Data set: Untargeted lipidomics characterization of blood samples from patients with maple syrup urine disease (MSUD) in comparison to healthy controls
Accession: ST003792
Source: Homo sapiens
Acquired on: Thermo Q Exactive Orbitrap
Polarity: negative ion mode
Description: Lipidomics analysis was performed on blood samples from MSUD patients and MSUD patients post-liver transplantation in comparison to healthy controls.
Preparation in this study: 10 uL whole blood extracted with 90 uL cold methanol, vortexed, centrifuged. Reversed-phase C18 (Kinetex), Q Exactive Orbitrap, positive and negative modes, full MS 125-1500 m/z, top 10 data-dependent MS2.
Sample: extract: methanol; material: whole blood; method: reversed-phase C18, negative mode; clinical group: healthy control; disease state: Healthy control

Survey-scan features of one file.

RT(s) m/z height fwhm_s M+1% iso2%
185 425.185 4.2e4 20 - -
186 1436.114 1.2e5 6 - -
186 747.496 5.2e4 4 - -
188 791.593 2.6e5 4 55 -
188 190.397 2.6e5 4 - -
188 959.524 9.8e4 7 108 -
188 845.592 1.3e5 4 - -
188 835.592 1.0e5 4 - -
188 755.542 6.5e4 7 - -
188 379.358 5.3e4 5 - -
189 851.565 8.8e4 6 - -
190 714.556 2.7e5 6 - -
190 786.566 2.7e5 5 - -
190 657.486 2.4e5 3 - -
190 467.410 2.4e5 4 - -
190 515.389 1.7e5 5 - -
190 814.596 1.6e5 11 - -
190 231.087 8.4e4 15 - -
191 533.352 2.8e5 6 36 -
191 810.566 2.6e5 5 - -
191 852.577 2.5e5 5 59 -
191 772.584 2.3e5 6 - -
191 737.497 2.3e5 4 - -
191 733.521 2.2e5 5 - -
191 798.600 2.0e5 4 - -
191 760.549 2.0e5 7 - -
191 203.022 2.0e5 5 - -
191 293.179 1.8e5 6 - -
191 309.174 1.6e5 4 - -
191 754.536 1.6e5 7 - -
191 797.590 1.5e5 18 - -
191 625.400 1.0e5 6 - -
191 173.044 9.4e4 7 - -
191 273.098 9.3e4 6 - -
191 539.326 8.7e4 19 - -
191 221.066 6.9e4 32 - -
191 223.020 6.5e4 11 - -
192 674.219 1.5e5 7 - -
192 134.893 1.4e5 5 - -
192 365.164 1.2e5 5 - -
